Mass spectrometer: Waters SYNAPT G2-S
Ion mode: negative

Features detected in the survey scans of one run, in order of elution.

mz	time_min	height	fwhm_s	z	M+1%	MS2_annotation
238.891	3.88	5.5e3	143	-	-
239.129	3.88	2.3e3	24	-	-
349.002	3.94	8.0e3	29	1	20
334.057	3.94	6.2e3	12	-	-
270.135	3.94	6.2e3	12	-	-
199.098	3.94	3.8e3	17	-	-
180.912	3.94	2.9e3	180	-	-
199.007	4.00	1.4e4	29	1	9	C8H7O4S-
380.174	4.00	1.1e4	12	1	21
361.187	4.00	8.1e3	15	-	-
119.050	4.00	3.4e3	29	-	-
229.018	4.00	3.2e3	32	1	10
359.170	4.00	3.1e3	24	-	-
251.129	4.00	2.5e3	37	-	-
385.186	4.08	2.0e5	12	1	17
348.148	4.08	2.7e4	17	-	-
505.136	4.08	2.6e4	12	-	-
171.102	4.08	8.9e3	20	-	-
483.154	4.08	3.2e3	17	-	-
475.086	4.08	2.0e3	29	-	-
337.039	4.14	4.2e5	21	1	14
273.077	4.14	1.3e4	17	-	-
257.082	4.14	6.6e3	21	1	22
137.024	4.14	4.3e3	25	-	-
407.008	4.14	3.9e3	21	1	23
433.114	4.14	3.9e3	20	-	-
456.988	4.14	2.2e3	21	-	-
359.021	4.14	2.1e3	25	-	-
269.140	4.14	2.1e3	17	-	-
268.156	4.22	6.4e5	13	-	-
217.018	4.22	4.6e3	32	-	-
353.034	4.22	2.8e3	25	-	-
253.050	4.28	4.1e4	12	1	16
361.150	4.28	7.3e3	20	-	-
435.224	4.28	5.8e3	12	-	-
198.114	4.28	5.6e3	12	-	-
185.118	4.28	2.6e3	29	-	-
186.114	4.36	1.0e5	15	-	-
306.063	4.36	3.1e4	20	-	-
387.166	4.36	1.5e4	20	1	19
155.108	4.36	1.4e4	20	-	-
260.873	4.36	1.4e4	151	-	-
254.102	4.36	6.7e3	29	-	-
255.066	4.36	5.6e3	12	-	-
425.182	4.36	5.5e3	20	-	-
221.080	4.36	4.7e3	12	-	-
199.098	4.36	4.1e3	15	-	-
243.124	4.36	3.7e3	15	-	-
319.047	4.36	3.3e3	25	-	-
341.030	4.36	2.9e3	24	-	-
507.115	4.36	2.5e3	24	-	-
259.098	4.42	1.9e4	24	-	-
254.140	4.42	8.0e3	17	-	-
282.135	4.42	4.3e3	17	-	-
374.089	4.42	2.8e3	28	-	-
493.136	4.48	4.0e4	17	-	-
260.096	4.48	3.3e4	25	1	13
441.174	4.48	2.0e4	12	-	-
351.018	4.48	1.5e4	15	1	19	C15H11O8S-
263.129	4.48	9.4e3	20	-	-
449.109	4.48	7.5e3	20	-	-
271.061	4.48	6.9e3	20	1	18
367.013	4.48	4.0e3	20	1	14
395.170	4.48	3.0e3	20	-	-
275.006	4.48	2.3e3	28	-	-
285.171	4.48	2.0e3	33	-	-
433.208	4.56	4.0e3	20	-	-
463.125	4.56	3.1e3	28	-	-
387.202	4.61	9.3e3	12	1	19
175.025	4.61	3.2e3	17	-	-
113.024	4.61	2.6e3	17	-	-
155.108	4.69	3.0e4	17	1	9
221.079	4.69	1.9e4	17	-	-
199.098	4.69	1.2e4	17	-	-
319.047	4.69	9.1e3	20	-	-
341.029	4.69	6.9e3	17	-	-
363.011	4.69	4.6e3	17	-	-
266.140	4.69	3.5e3	20	-	-
265.145	4.69	3.2e3	17	-	-
240.124	4.69	3.0e3	20	-	-
299.022	4.69	2.6e3	24	-	-
429.213	4.69	2.5e3	17	1	32
262.112	4.75	1.2e4	17	1	15
355.140	4.75	3.3e3	13	-	-
256.155	4.75	2.7e3	37	-	-
375.165	4.83	3.3e4	20	-	-
383.170	4.83	1.1e4	33	1	23
503.120	4.83	2.2e3	37	1	28
507.150	4.83	2.1e3	40	-	-
337.038	4.89	1.7e5	20	1	13
241.087	4.89	1.1e4	32	1	15	C15H13O3-
257.081	4.89	9.1e3	32	1	16
367.049	4.89	4.1e3	20	1	21
121.029	4.89	3.9e3	37	1	7
321.043	4.95	1.3e6	32	1	13
221.079	4.95	7.2e3	15	-	-
199.097	4.95	4.8e3	20	-	-
135.045	4.95	3.0e3	28	-	-
285.080	4.95	2.5e3	25	1	18
203.129	5.03	1.5e4	12	-	-
440.992	5.03	1.1e4	28	1	16
665.075	5.03	5.2e3	24	1	23
462.974	5.03	4.9e3	37	1	29
389.030	5.03	3.7e3	33	1	19
323.078	5.03	2.5e3	20	-	-
287.107	5.03	2.4e3	17	-	-
343.025	5.09	2.0e4	28	1	16
385.186	5.09	1.7e4	17	-	-
281.139	5.09	3.4e3	17	-	-
484.957	5.09	2.0e3	33	-	-
349.002	5.23	1.2e5	37	1	15
269.045	5.23	6.6e4	37	1	14
245.049	5.23	3.0e3	25	-	-
198.114	5.31	7.9e3	20	1	10
318.063	5.31	2.9e3	37	-	-
245.139	5.31	2.5e3	40	-	-
201.113	5.36	2.5e5	17	1	8
223.095	5.36	4.3e4	12	1	11
139.113	5.36	2.1e4	25	1	11
343.044	5.36	1.2e4	12	1	16
321.064	5.36	1.1e4	17	-	-
365.027	5.36	8.2e3	12	-	-
263.005	5.36	5.6e3	28	1	15
703.367	5.36	5.1e3	12	-	-
351.994	5.36	4.7e3	41	1	26
301.038	5.36	4.6e3	24	-	-
291.083	5.36	4.1e3	12	-	-
484.976	5.36	3.3e3	20	-	-
462.994	5.36	3.3e3	24	-	-
359.011	5.36	2.6e3	24	-	-
285.066	5.36	2.1e3	24	-	-
229.018	5.42	1.6e4	28	1	11	C9H9O5S-
393.065	5.42	5.1e3	20	1	27
387.166	5.42	4.0e3	12	1	17
149.061	5.42	3.5e3	32	-	-
469.180	5.42	2.3e3	32	-	-
186.929	5.50	6.7e3	142	-	-
358.133	5.50	3.2e3	20	-	-
328.860	5.50	2.4e3	37	-	-
245.859	5.50	2.4e3	134	-	-
299.056	5.50	2.3e3	25	-	-
254.917	5.56	4.1e3	101	-	-
447.129	5.56	3.6e3	12	-	-
391.197	5.64	6.6e3	24	-	-
199.134	5.64	3.1e3	17	-	-
256.155	5.70	1.3e4	17	-	-
407.173	5.70	5.3e3	12	-	-
376.104	5.70	2.5e3	25	-	-
432.224	5.70	2.4e3	20	1	21
475.088	5.78	1.4e4	15	-	-
497.071	5.78	3.3e3	15	-	-
281.139	5.78	2.9e3	20	-	-
267.124	5.78	2.6e3	15	-	-
351.054	5.84	3.0e4	17	1	19
337.038	5.84	8.4e3	25	1	18
415.196	5.84	3.8e3	17	-	-
525.034	5.84	2.7e3	126	1	30
174.956	5.84	2.2e3	107	-	-
377.070	5.90	2.3e4	15	1	20
431.192	5.90	1.4e4	15	-	-
360.149	5.90	1.3e4	20	-	-
213.113	5.90	9.9e3	24	-	-
459.093	5.90	7.0e3	12	-	-
404.174	5.90	5.1e3	15	-	-
409.186	5.90	3.6e3	20	-	-
373.186	5.90	3.0e3	29	-	-
303.144	5.90	2.3e3	24	-	-
282.136	5.90	2.3e3	29	-	-
239.092	5.90	2.1e3	20	-	-
387.202	5.98	4.4e4	17	1	18
513.070	5.98	5.8e3	49	-	-
489.104	5.98	5.4e3	25	-	-
445.244	5.98	4.3e3	37	1	24
358.133	5.98	3.8e3	12	-	-
455.190	5.98	3.6e3	12	-	-
553.101	5.98	3.4e3	34	1	32
507.150	5.98	3.1e3	25	-	-
385.186	6.04	1.6e4	29	-	-
387.165	6.04	1.3e4	17	-	-
457.205	6.04	8.3e3	25	-	-
413.217	6.04	7.7e3	22	-	-
495.222	6.04	3.7e3	25	-	-
381.158	6.12	2.6e3	13	-	-
210.113	6.18	3.3e3	25	-	-
439.193	6.18	2.1e3	21	-	-
445.206	6.18	2.1e3	24	-	-
360.148	6.26	4.1e4	34	1	18
242.139	6.26	2.7e4	29	-	-
431.228	6.26	8.7e3	21	-	-
347.171	6.26	3.2e3	24	-	-
196.098	6.26	2.2e3	29	-	-
401.218	6.32	4.0e4	7	1	20
286.166	6.32	2.4e4	12	-	-
353.033	6.32	2.1e4	24	1	17
273.077	6.32	8.3e3	21	-	-
271.155	6.32	2.6e3	58	-	-
373.150	6.38	1.3e5	16	-	-
459.093	6.38	5.6e3	21	-	-
375.202	6.38	3.9e3	12	-	-
175.025	6.38	3.6e3	37	-	-
